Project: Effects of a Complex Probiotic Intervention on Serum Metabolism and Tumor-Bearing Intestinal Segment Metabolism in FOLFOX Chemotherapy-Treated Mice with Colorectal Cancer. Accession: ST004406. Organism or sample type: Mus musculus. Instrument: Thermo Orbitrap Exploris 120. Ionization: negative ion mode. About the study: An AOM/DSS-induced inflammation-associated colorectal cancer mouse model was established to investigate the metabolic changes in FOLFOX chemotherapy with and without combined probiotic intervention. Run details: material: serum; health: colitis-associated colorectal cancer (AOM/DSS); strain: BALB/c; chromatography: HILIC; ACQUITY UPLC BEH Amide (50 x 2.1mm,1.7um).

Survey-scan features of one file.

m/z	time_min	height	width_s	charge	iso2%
414.293	3.75	1.9e4	14	-	-
296.230	3.75	1.9e4	9	-	-
272.085	3.76	9.6e5	3	1	-
302.100	3.76	9.0e5	3	1	-
210.053	3.76	7.5e5	3	-	-
73.029	3.76	7.1e5	3	1	-
193.034	3.76	5.4e5	3	1	-
131.046	3.76	5.4e5	3	1	-
228.063	3.76	4.5e5	3	-	-
286.101	3.76	4.4e5	3	1	-
203.028	3.76	3.8e5	14	1	-
99.008	3.76	3.1e5	3	-	-
131.034	3.76	3.1e5	3	-	-
187.108	3.76	2.6e5	3	-	-
103.003	3.76	2.6e5	4	-	-
299.096	3.76	2.0e5	3	-	-
103.040	3.76	1.9e5	3	-	-
88.040	3.76	1.6e5	3	-	-
245.074	3.76	1.6e5	3	-	-
123.901	3.76	1.3e5	4	-	-
112.051	3.76	1.3e5	3	-	-
231.059	3.76	1.2e5	3	-	-
297.242	3.76	1.1e5	8	-	-
94.980	3.76	9.6e4	3	-	-
102.027	3.76	8.6e4	3	-	-
285.069	3.76	8.6e4	2	-	-
281.239	3.76	7.1e4	10	-	-
78.957	3.76	7.0e4	3	-	-
224.068	3.76	6.5e4	3	-	-
151.060	3.76	6.1e4	5	-	-
168.077	3.76	6.0e4	3	-	-
98.024	3.76	6.0e4	3	-	-
113.035	3.76	6.0e4	3	-	-
682.809	3.76	5.9e4	3	-	-
85.029	3.76	5.8e4	4	-	-
125.900	3.76	5.3e4	5	-	-
504.082	3.76	5.2e4	4	-	-
114.019	3.76	4.6e4	3	-	-
75.008	3.76	4.5e4	5	-	-
259.090	3.76	4.2e4	3	-	-
241.043	3.76	4.2e4	3	-	-
221.154	3.76	4.2e4	6	-	-
102.056	3.76	4.1e4	4	-	-
388.147	3.76	4.1e4	3	-	-
240.041	3.76	3.7e4	5	-	-
112.040	3.76	3.6e4	3	-	-
129.055	3.76	3.4e4	5	-	-
138.979	3.76	3.4e4	3	-	-
304.079	3.76	3.2e4	3	-	-
257.938	3.76	2.8e4	4	-	-
255.214	3.76	2.6e4	7	-	-
413.103	3.76	2.5e4	3	-	-
331.125	3.76	2.5e4	6	-	-
157.086	3.76	2.3e4	5	-	-
231.035	3.76	2.3e4	6	-	-
191.055	3.76	2.3e4	5	-	-
329.247	3.76	2.3e4	20	-	-
137.024	3.76	2.2e4	6	-	-
222.069	3.76	2.2e4	7	-	-
483.095	3.76	2.1e4	3	-	-
235.120	3.76	2.0e4	4	-	-
223.027	3.76	2.0e4	9	-	-
110.024	3.76	1.9e4	4	-	-
143.071	3.76	1.9e4	7	-	-
189.012	3.77	6.1e5	6	1	8
201.996	3.77	1.7e5	4	-	-
200.055	3.77	8.4e4	4	-	-
258.069	3.77	6.5e4	4	-	-
319.025	3.77	6.5e4	5	-	-
206.021	3.77	6.2e4	3	-	-
278.012	3.77	6.2e4	4	-	-
487.176	3.77	5.2e4	6	-	-
246.012	3.77	3.9e4	4	-	-
292.015	3.77	3.0e4	6	-	-
378.152	3.77	2.7e4	5	-	-
361.072	3.77	2.5e4	3	-	-
684.061	3.77	2.1e4	4	-	-
213.048	3.77	2.0e4	16	-	-
229.043	3.77	2.0e4	9	-	-
188.056	3.79	3.5e5	2	-	-
216.023	3.79	2.2e5	5	-	-
186.037	3.79	4.1e4	8	-	-
221.003	3.79	2.9e4	2	-	-
139.001	3.79	2.7e4	4	-	-
239.039	3.79	2.7e4	7	-	-
121.032	3.80	4.7e5	4	-	-
142.050	3.80	6.2e4	6	-	-
425.122	3.80	5.1e4	20	-	-
574.992	3.80	3.8e4	5	-	-
590.966	3.80	2.7e4	5	-	-
555.076	3.80	2.6e4	5	-	-
511.029	3.80	2.2e4	4	-	-
579.037	3.80	2.2e4	5	-	-
429.026	3.80	2.0e4	5	-	-
477.118	3.80	1.9e4	4	-	-
214.048	3.81	7.4e5	3	1	-
296.050	3.81	4.6e4	2	-	-
299.025	3.81	4.1e4	2	-	-
378.054	3.81	3.3e4	3	-	-
469.029	3.81	2.7e4	5	-	-
